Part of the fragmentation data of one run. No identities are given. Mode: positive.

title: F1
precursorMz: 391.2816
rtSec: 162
mass: [114.9190, 149.0199, 149.1247, 177.9495, 197.0172, 279.2133, 283.8352, 296.3432, 301.0144, 312.9294, 334.8516, 335.8685, 341.2445, 344.1922, 373.2888]
y: [333, 999, 126, 135, 432, 450, 171, 405, 288, 378, 261, 324, 225, 369, 333]

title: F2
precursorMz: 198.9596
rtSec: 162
mass: [116.9321, 117.9384, 122.9466, 123.9462, 138.9522, 138.9583, 139.0583, 140.9551, 141.0368, 156.9629, 157.9652, 158.9749, 162.9011, 174.9730, 175.9742, 192.9871]
y: [364, 261, 355, 327, 728, 401, 280, 570, 271, 961, 336, 486, 411, 999, 364, 327]

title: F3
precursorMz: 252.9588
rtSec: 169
mass: [96.9376, 110.9784, 115.9625, 120.9531, 138.9644, 151.1242, 161.1302, 162.9341, 178.9304, 185.9764, 194.9023, 195.9262, 198.9307, 199.9327, 200.9221, 201.9108, 216.9418, 217.9419, 218.9328, 234.9507, 235.9515, 236.9500]
y: [79, 175, 231, 243, 231, 220, 254, 164, 265, 265, 220, 226, 220, 305, 85, 299, 220, 243, 220, 999, 277, 423]

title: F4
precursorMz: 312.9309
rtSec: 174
mass: [99.0416, 100.8703, 136.9772, 155.9006, 161.1024, 180.0876, 183.8571, 192.8791, 194.9133, 223.1047, 244.9200, 258.9002, 269.9229, 276.9116, 278.9004, 290.8895, 293.8264, 294.9143, 295.1927, 296.9050, 304.8522]
y: [395, 55, 406, 516, 505, 384, 132, 439, 252, 351, 428, 373, 999, 516, 593, 571, 176, 758, 560, 494, 296]

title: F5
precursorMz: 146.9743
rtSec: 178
mass: [115.0556, 116.9320, 116.9700]
y: [211, 999, 466]

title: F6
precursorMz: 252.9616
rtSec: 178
mass: [120.9554, 128.9504, 142.9580, 148.9595, 149.9083, 156.0923, 159.9955, 165.9228, 167.9105, 174.9725, 194.0421, 198.9263, 199.9333, 201.0832, 208.9282, 209.9248, 210.9815, 216.9347, 217.9358, 218.8829, 218.9418, 234.9496, 235.9465, 236.9527, 237.1278]
y: [430, 269, 580, 376, 311, 183, 473, 451, 172, 494, 322, 999, 398, 354, 398, 430, 398, 956, 376, 387, 440, 956, 451, 451, 451]

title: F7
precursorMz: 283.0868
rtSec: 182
mass: [109.0537, 127.1104, 136.0604, 137.0613, 142.9532, 151.0020, 153.8944, 182.9355, 210.9236, 213.8620, 216.9408, 218.8740, 225.1162, 236.9009, 242.9464, 254.9161, 269.9363]
y: [442, 303, 999, 319, 336, 311, 434, 311, 311, 229, 213, 295, 295, 377, 205, 180, 106]

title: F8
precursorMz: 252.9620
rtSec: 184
mass: [53.0569, 112.9241, 120.9553, 130.0055, 133.1079, 137.9643, 138.9597, 140.9138, 149.1026, 155.9702, 169.8916, 177.9147, 180.9513, 196.9080, 198.9287, 199.9133, 200.9277, 203.9322, 208.9365, 212.9749, 216.9376, 217.9178, 218.9268, 223.8783, 232.9562, 234.9478, 235.9489, 239.9339]
y: [410, 495, 376, 495, 333, 316, 299, 265, 444, 444, 384, 359, 307, 324, 999, 248, 282, 418, 333, 265, 461, 316, 290, 350, 316, 717, 367, 376]

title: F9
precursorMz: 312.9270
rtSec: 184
mass: [112.0523, 130.0623, 138.9996, 146.9523, 149.1269, 159.1103, 198.9549, 213.9025, 213.9287, 224.9099, 230.9011, 240.7608, 243.9274, 255.1319, 255.8732, 258.9003, 259.9030, 269.9196, 270.9080, 274.9161, 276.9105, 276.9201, 278.9037, 286.9044, 294.9292, 307.8865]
y: [400, 410, 240, 360, 470, 400, 390, 480, 460, 390, 410, 290, 170, 390, 320, 420, 450, 490, 360, 120, 430, 999, 390, 340, 450, 559]

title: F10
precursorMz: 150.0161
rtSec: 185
mass: [104.0108, 116.9322, 120.9400, 136.9447]
y: [468, 999, 372, 351]

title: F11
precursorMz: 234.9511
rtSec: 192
mass: [105.0690, 130.0782, 132.9496, 135.0785, 140.9801, 146.9620, 153.8918, 156.9711, 160.9055, 166.1227, 168.9668, 170.9551, 175.9504, 180.9407, 182.9516, 196.8941, 196.9444, 198.9342, 210.9033, 216.9348, 218.8945, 218.9344, 234.9512]
y: [500, 500, 393, 383, 383, 425, 319, 457, 213, 574, 383, 372, 521, 659, 53, 468, 521, 638, 393, 340, 372, 436, 999]

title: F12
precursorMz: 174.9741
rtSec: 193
mass: [100.9564, 106.9914, 112.9370, 114.0098, 116.9333, 118.9239, 119.9266, 119.9659, 120.0793, 120.9510, 121.9600, 123.0129, 128.0682, 133.9798, 134.9422, 138.9541, 139.0772, 139.9470, 140.9518, 142.9842, 149.0469, 149.1465, 152.9502, 156.9619, 157.9639, 158.9750]
y: [212, 161, 161, 212, 150, 153, 185, 185, 189, 153, 220, 212, 165, 228, 165, 614, 43, 157, 185, 169, 189, 75, 189, 999, 138, 153]

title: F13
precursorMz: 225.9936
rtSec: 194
mass: [115.9690, 116.9355, 117.9795, 120.9532, 121.9512, 122.9666, 126.9646, 128.9617, 138.9664, 145.0334, 148.9619, 150.9580, 157.9728, 158.9705, 159.0342, 161.8917, 166.9756, 167.0270, 174.9809, 182.9490, 184.9601, 218.8681]
y: [215, 261, 355, 302, 295, 215, 168, 282, 174, 268, 322, 241, 248, 282, 275, 141, 221, 322, 999, 275, 215, 248]

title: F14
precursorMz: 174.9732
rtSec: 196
mass: [90.9763, 100.9585, 106.9935, 114.1416, 116.0333, 116.9312, 118.9392, 120.9555, 138.9508, 140.9561, 156.9611, 157.9653, 169.0343]
y: [389, 255, 389, 455, 55, 400, 433, 466, 999, 355, 766, 644, 466]

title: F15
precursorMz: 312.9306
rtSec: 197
mass: [135.0416, 149.0567, 166.9859, 171.9710, 176.1038, 176.9447, 192.0125, 195.9069, 222.8851, 230.8894, 239.1272, 239.9220, 242.9186, 255.8736, 256.8934, 260.9113, 272.8710, 276.9069, 277.9179, 279.9589, 287.9037, 293.8918, 294.9174, 295.9186, 312.9260]
y: [457, 617, 414, 330, 521, 617, 404, 563, 478, 468, 393, 574, 478, 266, 330, 563, 330, 478, 999, 414, 181, 404, 425, 340, 500]

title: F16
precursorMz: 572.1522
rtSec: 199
mass: [117.8627, 136.0611, 152.0555, 153.0486, 164.9243, 228.1393, 231.2189, 232.0823, 323.0726, 336.9049, 359.8903, 383.8267, 402.3668, 403.0178, 431.4560, 461.4619, 466.3102, 470.3202, 495.7017, 508.8153, 517.7751, 570.0025]
y: [292, 215, 999, 292, 369, 246, 400, 254, 277, 261, 230, 200, 292, 69, 423, 223, 54, 392, 284, 215, 315, 238]

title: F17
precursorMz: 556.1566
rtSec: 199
mass: [100.0266, 118.9760, 136.0593, 137.0705, 137.0868, 138.0720, 166.9163, 186.0714, 207.0737, 225.1011, 232.0732, 234.1000, 247.0710, 297.1624, 300.8449, 316.2192, 330.0501, 332.0709, 368.0121, 401.1381, 433.9732, 444.9086, 450.8096, 450.8434, 450.8815, 481.8369, 538.0603]
y: [168, 245, 999, 269, 126, 281, 191, 233, 150, 180, 185, 305, 293, 180, 257, 72, 138, 233, 174, 239, 174, 293, 197, 150, 197, 54, 257]

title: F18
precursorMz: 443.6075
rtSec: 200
mass: [112.0503, 123.9417, 134.0326, 135.0461, 136.0580, 152.0590, 161.0545, 192.0727, 200.9842, 232.0853, 244.8952, 291.9736, 314.2050, 314.8545, 336.9086, 338.2397, 351.2957, 351.3591, 356.3648, 359.1733, 385.1404, 401.0623, 408.8283, 423.0388, 424.0875, 428.8553, 441.2971, 442.0500]
y: [999, 265, 295, 220, 651, 553, 280, 288, 257, 227, 151, 303, 182, 235, 257, 220, 159, 356, 280, 280, 159, 242, 166, 189, 212, 325, 227, 394]

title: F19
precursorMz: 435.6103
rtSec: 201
mass: [67.0856, 110.0411, 112.0493, 119.0390, 127.0498, 134.0331, 136.0333, 136.0616, 152.0571, 153.0634, 170.0734, 192.0813, 216.0921, 232.0824, 233.1357, 274.0854, 307.1050, 332.0734, 333.0801, 343.2548, 347.3342, 352.2515, 353.3244, 378.8632, 391.2384, 394.0938, 396.8605, 433.3807]
y: [142, 149, 632, 199, 165, 180, 172, 999, 341, 157, 168, 180, 364, 142, 149, 161, 184, 299, 172, 195, 180, 230, 165, 195, 161, 168, 142, 145]

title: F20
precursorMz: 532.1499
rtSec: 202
mass: [46.9150, 112.0502, 133.0644, 136.0612, 137.0636, 152.0580, 332.0711, 332.8913, 368.8719, 382.9019, 387.8523, 433.9652, 451.8205, 467.9409, 480.9595, 511.2294, 517.2255]
y: [300, 999, 414, 300, 325, 252, 300, 366, 276, 325, 227, 276, 284, 341, 252, 382, 341]

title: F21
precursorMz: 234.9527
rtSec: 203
mass: [54.0312, 98.9843, 100.9884, 104.9589, 130.0715, 131.0790, 136.9181, 138.9646, 139.8905, 144.9783, 147.1287, 150.9066, 154.9406, 156.9812, 168.9748, 177.0505, 177.9468, 180.9194, 198.9303, 200.9336, 204.0689, 208.1090, 210.9208, 216.9393, 218.9241, 222.9177]
y: [64, 372, 340, 489, 383, 181, 298, 383, 170, 276, 489, 393, 319, 531, 414, 298, 351, 553, 999, 414, 298, 383, 404, 500, 106, 255]

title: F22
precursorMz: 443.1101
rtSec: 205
mass: [134.0321, 135.9126, 136.0615, 136.0820, 149.0590, 152.0571, 153.0486, 161.0586, 216.0788, 242.0939, 302.8956, 328.0104, 328.9916, 330.0213, 341.1928, 345.0512, 350.0062, 361.8981, 366.8714, 367.0277, 373.7232, 378.8775, 386.0941, 394.7261, 404.1215, 423.2273, 426.3285, 441.2010]
y: [165, 204, 142, 188, 161, 999, 154, 177, 154, 173, 188, 169, 181, 150, 154, 150, 150, 142, 146, 150, 211, 142, 169, 158, 196, 169, 188, 173]

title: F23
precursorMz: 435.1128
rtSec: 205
mass: [112.0482, 129.0995, 134.0327, 136.0604, 152.0603, 153.9684, 156.0748, 172.9746, 193.0728, 216.0858, 221.1234, 229.0632, 279.0801, 308.1418, 323.9175, 327.8734, 332.0674, 344.8533, 360.9938, 368.8985, 378.8930, 396.2619, 407.1319, 408.1083, 409.6981, 425.0103, 432.2833, 433.2563]
y: [236, 272, 266, 999, 230, 200, 206, 309, 200, 236, 236, 285, 194, 188, 369, 200, 188, 188, 200, 321, 242, 218, 327, 188, 272, 254, 260, 200]

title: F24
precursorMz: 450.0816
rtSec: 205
mass: [112.0482, 126.0534, 136.0619, 140.0694, 152.0581, 153.0634, 154.0128, 176.0666, 229.0089, 240.9834, 270.9312, 311.0168, 320.8727, 334.8149, 336.8940, 339.3058, 340.1642, 340.9025, 349.3512, 352.0273, 365.0362, 366.1512, 379.0053, 380.1997, 406.2047, 409.0296, 416.8313, 424.2433]
y: [238, 169, 248, 259, 999, 222, 159, 270, 211, 148, 211, 153, 217, 270, 164, 169, 148, 153, 243, 217, 270, 153, 190, 233, 190, 169, 254, 153]

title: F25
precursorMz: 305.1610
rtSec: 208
mass: [71.8836, 112.0461, 120.0813, 122.0544, 130.8398, 150.8992, 159.9802, 164.9371, 170.9049, 191.9846, 202.9756, 203.1202, 209.0689, 218.8709, 226.9203, 230.9315, 233.1217, 236.9375, 245.2410, 248.1518, 248.9422, 250.9056, 251.0412, 261.9291, 283.1780, 297.8249, 305.1582]
y: [41, 270, 450, 385, 139, 229, 336, 237, 180, 336, 270, 303, 377, 270, 213, 262, 999, 319, 131, 344, 459, 401, 188, 467, 246, 270, 295]

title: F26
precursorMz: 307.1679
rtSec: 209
mass: [108.0831, 126.0914, 129.1017, 135.0299, 138.0556, 152.8369, 181.0612, 193.0285, 193.1032, 198.9325, 203.1288, 203.9238, 206.9563, 215.8925, 218.8651, 219.2451, 229.9919, 233.1259, 234.1266, 234.9473, 248.1535, 254.1634, 261.1020, 277.1152]
y: [380, 420, 420, 360, 380, 420, 440, 410, 509, 260, 270, 250, 300, 589, 390, 220, 310, 999, 370, 90, 160, 340, 320, 350]

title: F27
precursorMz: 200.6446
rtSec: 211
mass: [101.9518, 105.0670, 106.9925, 113.9376, 116.9765, 117.9320, 132.9589, 136.9752, 138.9787, 139.9639, 140.0719, 140.9590, 142.9557, 153.9707, 155.9705, 155.9929, 156.9639, 158.0054, 158.0679, 158.9668, 159.0454, 166.9603, 174.9725, 176.9791, 184.9737, 197.0759]
y: [259, 251, 230, 300, 999, 280, 230, 272, 224, 245, 398, 230, 300, 293, 293, 328, 314, 384, 251, 608, 189, 280, 196, 678, 272, 245]

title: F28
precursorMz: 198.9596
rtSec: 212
mass: [101.1326, 110.0580, 116.9292, 117.1101, 120.9505, 122.9508, 123.9553, 126.1297, 128.9234, 135.9407, 138.9494, 139.9496, 141.9676, 152.1049, 156.9654, 157.9630, 158.9602, 158.9778, 160.9766, 164.9707, 174.9707, 175.9746, 176.9801, 178.9787]
y: [457, 489, 393, 330, 574, 414, 383, 340, 298, 457, 351, 330, 553, 372, 999, 372, 531, 404, 319, 595, 765, 383, 383, 414]

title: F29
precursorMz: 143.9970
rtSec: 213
mass: [97.9594, 124.9722, 134.9769]
y: [999, 394, 403]

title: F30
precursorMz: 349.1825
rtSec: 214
mass: [46.9614, 98.9725, 132.0814, 220.0684, 233.1116, 233.7594, 234.9263, 243.0490, 258.8880, 270.1295, 320.8803, 321.1192, 324.1508, 325.9198, 349.1841]
y: [64, 193, 370, 234, 137, 218, 379, 338, 282, 306, 218, 282, 322, 314, 999]

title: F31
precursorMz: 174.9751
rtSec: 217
mass: [98.9625, 106.9893, 107.0366, 108.9955, 120.9269, 121.9380, 122.9467, 124.9765, 125.0188, 126.9736, 133.9889, 134.9398, 138.9488, 139.9540, 140.9526, 152.9477, 156.9611, 156.9785, 158.9674, 170.9649]
y: [333, 162, 268, 333, 276, 349, 390, 341, 317, 447, 341, 260, 999, 357, 601, 382, 398, 357, 341, 276]

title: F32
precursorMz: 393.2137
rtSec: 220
mass: [101.9949, 140.1429, 149.0211, 164.9219, 188.0642, 231.1041, 256.8933, 260.1029, 271.0853, 277.1087, 277.9277, 279.0936, 285.0268, 293.1176, 293.1687, 295.9733, 296.8985, 303.3774, 306.9063, 308.1524, 313.8802, 318.9328, 319.1497, 325.2660, 325.8549, 332.1328, 356.8612, 359.8755]
y: [686, 529, 999, 433, 481, 481, 445, 542, 469, 529, 469, 518, 409, 349, 493, 421, 469, 542, 409, 409, 421, 686, 409, 518, 542, 481, 361, 758]

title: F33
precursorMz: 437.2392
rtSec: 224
mass: [97.0651, 130.0534, 147.1263, 185.0928, 208.1407, 211.0220, 235.1367, 252.8991, 280.9154, 284.9260, 288.8602, 289.8454, 301.1353, 302.8958, 313.2112, 314.8562, 316.3859, 317.9065, 321.8935, 325.7867, 338.3791, 353.0964, 356.8801, 379.8741, 383.8607, 405.1868, 435.2101, 437.2352]
y: [103, 128, 125, 117, 111, 114, 87, 84, 109, 111, 98, 106, 114, 136, 90, 136, 171, 138, 114, 109, 136, 84, 103, 84, 109, 160, 122, 999]

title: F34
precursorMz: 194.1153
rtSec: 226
mass: [91.0512, 96.0812, 116.9304, 117.0603, 118.9174, 133.9290, 134.9426, 140.8927, 141.0203, 144.9615, 150.0911, 152.9575, 157.0635, 158.8997, 160.9131, 180.9167]
y: [298, 298, 999, 461, 307, 384, 221, 567, 394, 375, 317, 336, 298, 269, 423, 106]

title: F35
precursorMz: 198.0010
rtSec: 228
mass: [68.9981, 86.9487, 116.9311, 116.9763, 120.9509, 121.9577, 138.9491, 139.0372, 139.9586, 140.9635, 152.9525, 156.9641, 157.0160, 157.9601, 157.9826, 158.9698, 162.9315, 166.9574, 174.9765, 176.9683, 182.9003, 192.8902, 192.9842]
y: [288, 384, 328, 336, 711, 264, 400, 128, 216, 336, 256, 999, 168, 368, 344, 376, 320, 431, 216, 216, 200, 152, 224]

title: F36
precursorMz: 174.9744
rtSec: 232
mass: [94.9028, 101.9589, 116.9787, 120.9468, 124.9789, 126.9693, 133.0118, 135.9337, 137.9016, 138.0886, 138.9523, 140.9686, 147.0926, 156.9659, 157.9680, 158.9652, 174.9709]
y: [107, 329, 221, 272, 348, 329, 240, 202, 247, 221, 999, 228, 335, 525, 266, 196, 449]

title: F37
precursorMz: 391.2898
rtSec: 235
mass: [140.0719, 149.0231, 164.9220, 199.9812, 201.1228, 226.9326, 232.1372, 242.0322, 252.1149, 280.1888, 289.0565, 297.8906, 305.1343, 308.0163, 324.8750, 326.9231, 328.9703, 329.3567, 329.9023, 343.1813, 345.9856, 349.3999, 351.8634, 360.1854, 360.4309, 369.2124, 389.2138, 389.2488]
y: [589, 999, 326, 505, 379, 442, 558, 484, 273, 452, 400, 442, 315, 452, 326, 463, 326, 315, 305, 294, 379, 641, 473, 452, 515, 431, 326, 484]

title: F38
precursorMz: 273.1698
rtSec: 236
mass: [87.9502, 117.9969, 120.9533, 121.1022, 135.0810, 158.9048, 160.1139, 160.9062, 172.9460, 184.1113, 185.0902, 185.1168, 186.1256, 186.9197, 197.0564, 198.9304, 199.9278, 200.1080, 200.9337, 212.1077, 214.1125, 216.9368, 234.9465, 235.9738, 244.9299, 248.9646, 257.1648, 273.1667]
y: [307, 307, 367, 470, 290, 359, 393, 213, 393, 418, 333, 999, 282, 273, 248, 435, 248, 350, 273, 376, 410, 359, 273, 359, 128, 307, 359, 521]

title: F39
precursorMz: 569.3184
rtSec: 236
mass: [167.0837, 253.1399, 316.8925, 331.9734, 348.9165, 366.7308, 381.2215, 383.2138, 383.8452, 385.8756, 403.3981, 435.9081, 436.8145, 451.2921, 456.9586, 457.4055, 467.7432, 473.2693, 496.8374, 513.8207, 525.0475, 535.9532, 536.0638, 536.8106, 548.8859, 549.8002, 567.3359, 569.3159]
y: [166, 179, 170, 161, 67, 215, 161, 58, 90, 193, 166, 152, 175, 139, 121, 76, 81, 193, 220, 197, 81, 103, 211, 90, 260, 125, 170, 999]

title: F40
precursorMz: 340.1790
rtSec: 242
mass: [125.0876, 129.0971, 133.0826, 135.0044, 161.0519, 179.0341, 183.0107, 184.1649, 216.8936, 217.1575, 220.8747, 246.1457, 247.1803, 270.9735, 273.0186, 275.0151, 277.9108, 280.1183, 283.8649, 287.8762, 295.1996, 297.1623, 312.9360, 315.1899, 329.1538, 337.6681, 338.1699, 340.1786]
y: [745, 634, 587, 476, 317, 634, 619, 793, 666, 745, 396, 523, 571, 491, 365, 666, 634, 571, 634, 872, 555, 539, 809, 571, 301, 999, 698, 919]

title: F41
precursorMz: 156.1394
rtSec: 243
mass: [88.9533, 106.9644, 115.9666, 124.9762, 134.9418, 135.9425, 143.0743, 145.1290]
y: [999, 491, 267, 474, 431, 422, 344, 103]

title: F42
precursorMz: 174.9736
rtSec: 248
mass: [88.9516, 92.9046, 106.0649, 106.9893, 116.9334, 120.9423, 120.9576, 122.9493, 124.8409, 136.9471, 136.9737, 138.9512, 139.9588, 140.9566, 146.9670, 154.0179, 156.9545, 156.9749, 158.9781, 174.9731]
y: [320, 274, 215, 229, 281, 320, 229, 300, 144, 281, 307, 392, 255, 118, 144, 287, 72, 457, 268, 999]

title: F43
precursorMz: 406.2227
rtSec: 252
mass: [173.1320, 178.1196, 234.9020, 235.0789, 239.8666, 243.9187, 248.9395, 261.1186, 267.2455, 268.7215, 277.8783, 287.7486, 295.9188, 301.1528, 301.1839, 305.1449, 307.2415, 310.8770, 315.1907, 319.3314, 321.0159, 323.2378, 336.8727, 357.8662, 387.2493, 390.1845, 392.8033, 399.2754]
y: [518, 888, 629, 592, 833, 777, 852, 315, 518, 315, 999, 888, 759, 759, 592, 814, 814, 685, 537, 852, 703, 685, 444, 833, 444, 833, 833, 722]

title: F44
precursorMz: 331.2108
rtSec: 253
mass: [97.0670, 101.0084, 140.0718, 140.1401, 152.9526, 164.9244, 187.0856, 189.0125, 208.9482, 212.8444, 216.0681, 229.0572, 231.9126, 232.1006, 240.1870, 245.0698, 254.9129, 258.1069, 261.9196, 266.9037, 269.9297, 273.8877, 281.9069, 282.8534, 290.9057, 309.9088, 311.0626, 331.2076]
y: [201, 233, 185, 244, 244, 255, 190, 223, 223, 195, 228, 250, 244, 206, 233, 217, 250, 195, 293, 223, 261, 217, 288, 212, 337, 342, 217, 999]

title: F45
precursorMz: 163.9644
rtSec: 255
mass: [88.9533, 95.0907, 106.0632, 107.0735, 108.0768, 115.9495, 118.9715, 119.0716, 120.9421, 124.0768, 132.9632, 150.9700]
y: [457, 425, 999, 414, 478, 436, 542, 446, 414, 819, 446, 414]

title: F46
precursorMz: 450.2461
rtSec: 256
mass: [97.0297, 107.0468, 124.0813, 166.0846, 211.0911, 246.0677, 287.1738, 300.0099, 304.9774, 307.8447, 307.8866, 332.9055, 339.2836, 356.1318, 373.8807, 381.4190, 389.8928, 393.0352, 394.1725, 397.7051, 405.7072, 414.8585, 417.1684, 418.1772, 431.2202, 432.8460, 448.2269, 450.2448]
y: [196, 206, 211, 266, 226, 196, 191, 206, 226, 196, 241, 236, 216, 196, 281, 246, 241, 221, 231, 226, 266, 196, 241, 196, 206, 201, 196, 999]

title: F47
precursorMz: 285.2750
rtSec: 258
mass: [52.9642, 114.0990, 129.0407, 132.0812, 137.1099, 140.1424, 141.1432, 147.1165, 149.0104, 150.0862, 161.0974, 170.9466, 181.0506, 187.1672, 196.0990, 198.9297, 205.8982, 211.8524, 212.1509, 225.1041, 235.0694, 247.1023, 251.9092, 255.8734, 260.9123, 260.9606, 265.0760, 270.2142]
y: [378, 353, 260, 294, 378, 999, 378, 462, 260, 386, 260, 386, 353, 302, 403, 311, 395, 336, 386, 302, 294, 285, 252, 277, 462, 285, 327, 285]

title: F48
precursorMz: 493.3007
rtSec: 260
mass: [110.0705, 136.0752, 161.0598, 217.0524, 266.8585, 268.8912, 269.8614, 289.1954, 294.8174, 297.2899, 322.1509, 328.1335, 333.0987, 368.8820, 387.3589, 397.2814, 401.1826, 411.8650, 418.8662, 421.2199, 432.8511, 438.3260, 452.8665, 456.2443, 462.7506, 491.2811, 491.3120]
y: [716, 886, 848, 697, 641, 754, 113, 622, 716, 226, 603, 678, 999, 659, 622, 943, 490, 773, 603, 565, 528, 584, 829, 452, 754, 924, 867]

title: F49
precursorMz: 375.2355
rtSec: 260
mass: [115.0066, 135.0810, 155.0200, 175.0727, 183.0030, 228.8738, 234.9477, 247.0808, 252.1308, 254.1257, 257.0627, 263.1293, 265.1380, 282.9576, 288.1640, 290.8936, 295.9222, 296.8268, 299.9037, 310.8769, 319.1464, 320.0395, 322.9015, 328.8875, 338.2513, 354.8871, 365.0824, 375.2336]
y: [424, 474, 414, 434, 394, 404, 414, 363, 333, 303, 434, 424, 404, 394, 323, 545, 303, 383, 626, 414, 313, 404, 535, 404, 404, 414, 343, 999]

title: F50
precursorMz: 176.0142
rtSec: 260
mass: [94.8834, 100.9605, 106.9920, 115.0557, 116.9291, 120.9468, 121.0891, 122.9486, 122.9733, 126.9603, 132.9934, 134.9377, 138.9550, 139.0797, 140.9510, 141.0465, 153.9513, 156.9622]
y: [333, 270, 396, 270, 389, 285, 341, 309, 48, 293, 238, 285, 539, 357, 317, 420, 365, 999]

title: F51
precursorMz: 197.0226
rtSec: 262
mass: [116.9322, 120.9534, 121.0782, 135.9198, 138.9541, 139.0070, 140.9733, 141.0679, 152.9504, 156.9604, 158.0556, 166.9553, 174.9820, 175.9799, 176.9661, 178.0055, 180.8421, 192.9709]
y: [403, 155, 325, 287, 643, 310, 372, 380, 341, 999, 124, 279, 519, 349, 372, 403, 256, 271]

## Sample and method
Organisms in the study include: Acropora, Porites
Acquired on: maXis
This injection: transect sample: B; method: maXis qTOF positive mode; extract: 70% methanol; material: coral or algae tissue disc; setting: Malden island
Data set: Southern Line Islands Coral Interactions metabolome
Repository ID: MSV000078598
